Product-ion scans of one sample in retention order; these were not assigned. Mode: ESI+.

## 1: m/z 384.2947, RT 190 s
366.2325	4
366.1418	33
356.1587	5
314.0741	6
260.0000	7
258.9974	8
256.9646	4
242.9851	5
241.9882	31
240.9867	34
217.0956	4
190.1099	5
150.0772	100

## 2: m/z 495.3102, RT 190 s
495.3143	87
477.3006	100
459.2896	32
449.3053	13
435.2528	9
421.2369	11
417.2426	7
411.2524	22
409.2363	11
407.2546	9
393.2415	36
391.2267	10
375.2314	12
365.2440	8
359.1842	7
355.1902	7
351.2269	9
343.1903	13
341.2466	7
341.1754	11
337.1795	7
327.1951	8
325.1795	8
323.2365	12
135.1167	29
133.1011	21
121.1010	9
107.0853	9

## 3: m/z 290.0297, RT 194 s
275.2208	6
273.2178	52
272.1832	100
271.1548	80
262.2415	9
261.0488	20
258.1394	6
257.2507	6
255.2470	12
254.1332	6
253.2378	10
248.2356	10
247.0684	10
245.2656	7
244.2092	10
243.2502	9
234.1145	7
232.0949	7
231.0954	11
230.1067	9
229.1388	12
227.1196	8
214.1537	7
197.2014	8
193.1112	6
165.1503	7
163.1549	6
161.1259	6

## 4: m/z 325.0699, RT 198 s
308.2165	10
307.2236	100
306.1870	19
297.2361	6
293.1742	6
289.1599	12
283.2048	5
279.2650	5
269.1818	8
267.2123	15
265.1362	12
251.1516	5
239.0780	5
237.1720	4

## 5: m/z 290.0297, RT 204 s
273.1409	81
272.1753	100
271.2485	63
269.3121	8
262.2794	12
258.0544	7
257.1570	7
255.1685	21
247.1795	8
246.2943	7
245.1975	11
244.1859	11
243.2148	15
237.2095	5
233.2010	5
231.8937	6
230.1573	5
217.1489	6
205.1833	11
204.1230	4
201.0817	7
193.2468	4
191.1258	6
177.1683	5
169.0927	6
136.0985	6
113.1525	5

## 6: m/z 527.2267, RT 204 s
510.2701	5
509.2316	100
491.3091	12
467.2503	7
349.1573	43
331.1723	12
313.1555	7
171.0500	5
153.0505	7

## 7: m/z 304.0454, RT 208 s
304.0460	100
286.0610	1
284.0393	3
183.1743	26

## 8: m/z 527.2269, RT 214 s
510.3578	10
509.2535	100
491.2695	9
349.1789	47
331.1583	22
313.2268	12
171.0528	12
161.0436	7
153.0408	13

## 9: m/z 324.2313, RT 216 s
307.2800	32
306.1903	100
305.3127	11
296.2389	5
292.1784	6
289.3195	4
288.2181	12
282.2605	5
278.2723	7
254.1769	4
237.2090	5
236.1827	7
222.0939	11
221.1614	4

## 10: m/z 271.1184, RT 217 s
254.1398	19
253.1115	100
252.2237	15
243.1436	29
239.0407	9
235.1831	17
229.1227	25
227.0595	7
225.1119	10
215.1312	6
213.0541	10
211.1296	25
209.1033	5
203.0862	5
201.0918	4
187.1062	5
183.1344	4
179.2151	4
175.0613	7
170.9769	5
149.1931	4

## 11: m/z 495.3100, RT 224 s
495.3134	100
477.3005	85
459.2894	34
449.3055	10
435.2521	8
421.2367	11
411.2525	25
409.2369	14
393.2416	37
391.2268	9
381.2391	6
375.2318	11
365.2431	6
355.1898	8
351.2285	9
343.1906	14
341.2471	8
341.1753	11
337.1790	7
327.1958	6
325.1789	10
323.2365	8
147.1167	7
135.1166	23
133.1009	16
121.1009	8
109.1009	11
107.0851	7

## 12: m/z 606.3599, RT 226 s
606.3660	13
589.4901	12
588.4028	35
587.4042	7
578.4401	70
571.4237	8
561.4607	17
535.2977	27
530.4206	30
521.2539	13
507.3349	100
506.6905	5
493.3172	41
479.4341	5
469.4076	4
462.3871	4
408.2537	18
394.2146	15
390.3176	4
309.2257	6
295.0968	9

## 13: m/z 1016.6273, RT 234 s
998.6852	30
851.7117	5
661.5641	100
643.4898	27
592.5465	5

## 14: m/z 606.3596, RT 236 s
589.4009	17
588.4348	59
587.6238	9
578.4186	84
571.5245	13
570.4791	7
561.4432	18
548.3857	4
547.3226	7
546.3359	5
535.3862	25
530.4844	16
521.3499	15
507.2890	100
493.2951	50
479.3961	7
422.3381	5
408.3617	12
394.2383	17
312.2980	5
295.1273	14

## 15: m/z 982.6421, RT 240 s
964.6799	17
627.4575	100
609.4597	25

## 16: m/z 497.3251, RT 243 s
497.3298	85
479.3156	100
461.3051	66
429.2636	19
423.2528	23
419.2579	12
411.2527	30
405.2417	20
395.2573	43
393.2408	16
383.2578	12
377.2459	19
361.2000	14
355.1902	18
345.2059	12
343.1892	15
339.1950	19
327.1955	16
289.1429	24
243.1742	26
239.0913	40
163.0752	23
147.0803	42
145.0647	20
135.1167	56
133.1009	28
121.1011	12
107.0852	12

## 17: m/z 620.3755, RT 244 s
603.4504	4
602.4321	32
592.4714	100
575.4662	20
549.3573	21
544.4189	39
535.3257	27
521.3687	94
507.3664	100
493.3954	6
483.4022	5
479.3989	5
476.4844	4
436.2988	6
425.3759	5
422.3130	10
408.2674	34
394.2172	7
390.2592	6
309.2005	12
295.1608	9
281.1725	5
168.0728	4

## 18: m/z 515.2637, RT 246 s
497.3393	100
496.5112	6
479.2994	34
351.1869	25
335.2345	36
333.1830	14
317.2398	6
315.1906	4
299.1706	5
171.0761	7
163.0313	4
153.0667	8
147.0525	6

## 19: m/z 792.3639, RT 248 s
775.4686	98
774.6707	37
757.4208	7
756.5233	6
689.3928	23
671.3762	12
670.7697	6
603.2922	38
585.3143	20
584.7067	7
517.2940	100
499.1984	29
498.1586	6
431.2184	67
413.1161	31
345.1911	39
327.0996	47
259.0856	16
241.0343	41
155.0219	17

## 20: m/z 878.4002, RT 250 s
861.5607	50
860.7808	60
859.7923	9
843.5430	9
842.6646	8
775.4749	24
757.3760	15
689.3901	30
688.5151	4
671.4651	20
670.6555	11
603.3474	100
602.7042	11
585.1532	43
583.7441	5
517.2676	90
516.2927	5
499.1591	49
498.0173	6
431.1956	68
413.0628	50
411.7023	4
345.1335	59
327.0201	67
259.0702	15
240.9700	54

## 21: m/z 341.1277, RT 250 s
341.1277	100
326.0416	2
323.1976	1
323.1653	1
285.0750	1

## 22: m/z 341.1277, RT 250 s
324.2542	8
323.2227	100
322.3119	14
313.1672	13
305.1278	13
299.1262	16
295.1788	9
285.1143	16
283.2810	6
281.2191	12
271.1315	8
257.2910	4
227.1617	4
213.2485	6
203.1186	4

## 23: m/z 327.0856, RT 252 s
313.1262	17
312.1433	4
310.2389	14
309.1870	100
308.2723	23
299.3248	10
295.1787	8
291.3030	7
285.1996	14
281.2056	9
271.1128	16
269.2507	4
267.2315	7
257.0862	4
251.1352	9
243.1642	7
239.2123	6
227.0962	8
225.2602	4
205.1111	6

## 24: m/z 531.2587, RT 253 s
514.3323	7
513.3514	100
512.5121	7
503.4521	4
495.3702	14
477.3557	5
463.3672	5
445.2906	8
367.2110	24
335.1751	21
153.1284	5

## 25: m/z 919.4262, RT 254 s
902.3726	17
901.5928	100
900.8579	20
896.1406	5
887.5462	8
883.6151	31
875.5803	5
865.5676	5
861.5193	7
859.3724	15
851.6242	12
850.6490	6
847.4514	4
843.6318	15
835.5818	5
806.8170	8
805.6170	7
783.1740	7
779.6384	4
746.3488	4
691.4862	4
572.1304	12
539.1951	4
490.2986	5
431.2684	5

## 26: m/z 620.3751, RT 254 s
603.2392	6
602.3531	31
592.4033	93
575.3484	21
549.3408	15
544.4266	15
535.2711	29
521.3315	79
507.3192	100
479.4405	6
436.2146	5
425.4109	4
422.3377	7
408.2124	25
394.3119	9
390.2099	5
309.2384	6
295.0764	12

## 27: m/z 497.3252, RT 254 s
497.3280	78
479.3151	100
461.3047	56
429.2625	20
423.2527	23
411.2522	28
405.2415	18
395.2570	46
393.2415	16
383.2584	14
377.2451	18
369.2420	12
361.1996	14
357.2054	13
355.1893	16
345.2058	14
343.1902	21
339.1945	20
327.1956	17
307.1522	12
289.1426	21
243.1738	25
239.0911	42
147.0801	23
145.0647	14
135.1166	59
133.1009	29
107.0851	14

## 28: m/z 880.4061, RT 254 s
863.4471	100
862.6475	45
777.4014	26
691.4000	28
673.3045	27
605.2983	95
604.3235	67
603.3857	27
587.2582	31
586.2284	23
519.3231	58
518.2771	55
517.2676	43
501.1978	36
500.1805	36
499.1669	27
433.1893	40
432.2112	50
431.1716	42
414.2192	37
413.1923	37
346.1138	37
345.0936	47
328.1013	39
327.0103	55
259.0429	21
242.0049	33
240.9706	58

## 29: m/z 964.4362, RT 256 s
241.1066	9
173.0806	5
155.0699	100

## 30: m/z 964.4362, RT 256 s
947.5174	38
946.7610	51
945.5782	11
928.8389	11
861.5764	11
843.4296	8
775.3540	17
757.4854	21
756.8842	6
689.3018	66
671.1834	49
669.9073	6
603.2552	86
585.1804	54
583.8165	8
517.1915	100
499.2941	51
498.6886	19
497.8878	8
496.7372	5
431.1841	86
413.0124	63
411.6742	6
345.0899	58
327.1529	74
326.3478	16
258.9993	20
240.9411	71

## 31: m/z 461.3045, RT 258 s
444.2111	5
443.2628	100
433.2958	19
425.3017	15
419.2673	19
415.3217	5
405.1983	19
393.2046	5
391.2388	10
377.1989	28
359.2444	10
341.1890	7
339.2168	4
335.2002	5
327.1805	5
325.1171	6
321.1614	5

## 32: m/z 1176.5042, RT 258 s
1167.9784	6
1160.1481	6
1159.5348	7
1158.7565	100
1158.0746	18
1148.6265	9
1144.7322	7
1140.6095	10
1132.6669	7
1118.8109	12
1114.6609	6
1100.9406	6
1090.5848	6
1060.3456	6
1052.4880	5
1046.5228	15
1031.3129	6
1016.8816	7
854.3934	8
829.4349	6
776.0554	13
715.4815	7
712.3994	14
701.4132	6
662.5387	17
610.6989	6
572.5325	5
275.2596	6

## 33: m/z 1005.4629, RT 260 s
991.4777	7
988.6073	6
987.6160	100
986.6012	22
977.6721	4
973.7323	8
972.8412	7
970.7798	6
969.5793	14
961.5917	14
947.4763	7
946.5612	4
945.5536	9
944.8708	6
937.1136	9
892.4387	6
863.5875	4
858.9717	5
737.4696	4
643.6000	4
608.5408	6
535.4464	4
491.5547	4

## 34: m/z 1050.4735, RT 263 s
1033.5309	59
1032.6803	77
1014.7180	15
1006.7177	10
947.5516	9
861.6042	13
843.4322	25
775.2816	44
757.3225	26
756.4728	8
689.4410	47
671.2617	56
670.1628	12
603.3704	100
602.5201	8
585.4457	40
584.8025	29
583.9136	9
517.3271	96
499.2463	59
498.5817	25
431.1713	84
412.9894	68
345.1470	55
344.3877	6
327.0932	69
259.0579	11
240.9429	62

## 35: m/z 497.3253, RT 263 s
497.3289	78
479.3153	100
461.3050	67
429.2625	25
423.2515	27
413.2675	14
411.2525	27
405.2411	20
395.2573	53
393.2414	19
383.2573	14
377.2454	18
361.1993	14
355.1904	18
345.2061	15
343.1887	20
339.1949	19
327.1957	15
307.1535	15
289.1429	24
243.1739	22
239.0910	40
147.0802	37
145.0647	21
135.1166	61
133.1009	24
121.1012	14
107.0851	12

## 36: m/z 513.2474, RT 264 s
495.3477	100
494.6756	7
477.3243	14
445.2352	5
349.1888	40
335.2049	31
331.1745	8
317.1966	4
313.1479	5
171.0648	6
153.0680	8
147.0480	7

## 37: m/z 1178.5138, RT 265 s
1161.7092	17
1160.7321	100
1146.6923	9
1142.6985	17
1136.1217	9
1134.9176	14
1118.5599	8
1116.7783	7
1115.7046	7
1109.7651	10
1105.8812	8
1102.6960	6
1090.3669	6
1076.4070	9
1024.4587	9
1015.9392	6
966.6253	5
924.8825	5
872.5472	11
789.4670	9
780.5361	5
777.0078	9
748.4825	6
663.6085	9
619.8245	5
599.4699	25
499.4047	5
399.2452	7

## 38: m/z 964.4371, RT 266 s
947.4925	55
946.6475	26
929.5453	6
928.5272	6
861.4707	12
843.3888	14
775.2697	23
757.3961	23
756.4738	11
689.2952	78
671.2917	40
670.1910	10
603.2715	83
602.6714	13
585.1407	58
583.7729	5
517.1785	98
499.1780	54
498.3901	17
431.1132	98
413.0938	72
412.2650	12
345.0937	50
326.9799	100
325.2463	5
259.0724	18
240.9278	71

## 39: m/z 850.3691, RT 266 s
833.5811	40
832.4938	100
818.5152	7
815.4569	12
814.5499	18
806.6614	4
797.5328	6
748.5117	5
737.5557	5
627.5909	6
599.4084	5
571.2703	14
489.2429	7
327.1778	8

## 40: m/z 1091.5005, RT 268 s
1073.6929	100
1059.5370	5
1047.7421	4
1037.8129	5
1035.5851	5
1033.6819	7
1022.5927	12
1011.8444	6
1005.4636	10
990.7187	4
983.8531	4
978.7762	4
961.6870	5
953.1998	5
899.6242	6
865.2254	6
853.4166	6
790.7592	7
760.8688	6
713.7022	4
520.7606	6
504.5443	4
257.0566	5

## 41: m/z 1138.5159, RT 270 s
1121.6875	38
1120.6503	74
777.4167	32
759.3368	38
758.5115	40
691.4446	54
690.2936	36
673.2307	48
672.2695	58
671.1995	43
605.3670	38
604.3274	60
603.2938	39
587.2067	54
586.1406	59
585.1406	35
519.3348	30
518.3027	50
517.1986	56
500.1950	56
499.0610	62
432.2621	55
431.1728	54
414.1658	61
413.1388	50
328.0667	53
326.9676	100
240.9170	65

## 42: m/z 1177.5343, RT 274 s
1161.7673	20
1160.7194	100
1159.8585	14
1150.9879	10
1146.5682	11
1142.7946	34
1118.4575	11
1109.9562	10
1072.8798	11
1066.4611	17
1057.0234	14
1050.6049	16
1034.7180	10
1001.5979	9
978.7105	10
776.5964	10
762.5966	9
748.4360	12
735.8030	11
663.6783	19
649.9801	12
640.9935	9
623.3357	8
613.5187	9
422.7357	13
383.3092	9
379.3570	8
345.2361	11

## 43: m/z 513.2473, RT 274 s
495.2496	100
477.3278	9
349.1554	40
335.1622	43
331.1326	6
317.1386	5
313.1199	4
299.1424	5
171.0264	7
153.0410	8
147.0228	9

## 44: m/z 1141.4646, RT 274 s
1141.4651	100
1055.4303	11
969.3926	11
883.3565	13
797.3190	17
711.2833	19
625.2463	18
539.2094	17
453.1725	13
367.1359	10
281.0992	5
195.0627	1

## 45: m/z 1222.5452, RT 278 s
1205.5208	14
1204.6528	23
1015.5615	8
947.5125	13
929.0859	22
861.5170	15
843.4728	25
842.8201	11
775.3538	47
757.4298	61
756.6717	24
689.3062	72
688.2214	8
671.3060	61
670.5152	46
669.1814	8
603.2263	92
585.2811	91
584.5454	26
582.7303	9
517.2111	80
499.0820	99
498.0844	10
431.1226	79
412.9529	100
345.1125	59
327.0751	94
241.0702	43

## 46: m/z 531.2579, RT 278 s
514.3032	4
513.3372	100
503.3776	4
495.3476	16
477.3263	6
463.2666	6
367.1262	24
349.1026	8
335.1962	21
331.1543	5
317.0728	4
179.0816	5
171.0284	4
153.0288	9
146.9988	5

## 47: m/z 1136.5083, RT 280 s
1119.5720	41
1033.6973	8
929.1261	8
861.5591	24
860.8878	5
843.4748	33
842.7576	9
775.4659	33
774.4724	8
757.1755	51
756.1147	5
689.3425	74
671.2837	71
669.8338	9
603.2903	76
602.4438	7
585.1473	80
584.1226	21
517.1951	84
499.0883	86
497.8394	13
431.2427	100
413.0976	89
412.0709	20
345.1096	51
327.1858	87
259.1095	12
241.0204	67

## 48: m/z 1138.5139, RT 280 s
845.4064	42
776.4903	40
759.4137	43
758.4202	49
691.4798	74
690.3726	47
673.3442	45
672.3240	90
671.3051	48
605.3680	68
604.2782	74
603.2498	73
587.2012	37
586.2549	76
585.2941	59
518.2284	85
517.1485	73
500.1170	74
499.2407	79
432.1315	52
431.1562	81
414.0645	45
413.1994	53
345.1314	60
328.1312	57
327.1384	100
242.0277	34
240.9702	76

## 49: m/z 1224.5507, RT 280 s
710.3607	14
709.3580	13
653.3365	5
241.1069	6
156.0732	24
155.0698	100

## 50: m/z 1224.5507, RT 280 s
1206.7927	41
759.4647	43
758.5290	60
757.6410	37
709.4518	42
691.3472	47
690.4047	49
673.3856	48
672.3585	100
605.4072	37
604.4086	43
603.3035	52
587.3662	45
586.2587	57
585.2942	85
518.2980	55
517.3452	58
501.1452	47
500.1616	85
499.1127	95
432.1901	39
431.2128	55
414.1887	53
413.1775	89
345.1430	52
328.1577	59
327.1111	96
241.0307	45

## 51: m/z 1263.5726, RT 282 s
1245.8462	100
1244.7678	49
1235.8295	14
1232.0344	17
1227.6421	22
1222.3713	13
1220.2928	13
1219.5413	12
1205.6780	19
1201.0515	9
1194.8538	15
1193.5112	12
1183.9890	9
1109.7094	9
1101.6530	11
1092.3657	12
997.0664	9
983.9196	10
917.4625	17
855.6014	12
831.6336	9
795.3594	12
794.5153	11
785.7307	9
680.3297	10
617.4125	15
608.4650	10
360.2870	19

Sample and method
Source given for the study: soil microbial community
Mass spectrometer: LTQ Orbitrap Velos Pro
Preparation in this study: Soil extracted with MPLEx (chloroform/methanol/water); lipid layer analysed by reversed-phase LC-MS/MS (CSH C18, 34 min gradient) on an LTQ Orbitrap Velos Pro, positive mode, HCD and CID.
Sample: time: 10 min after wet-up; treatment: rewetting with water to 19% gravimetric water; method: LC-MS/MS positive mode, reversed-phase lipidomics; material: arid grassland soil
Project: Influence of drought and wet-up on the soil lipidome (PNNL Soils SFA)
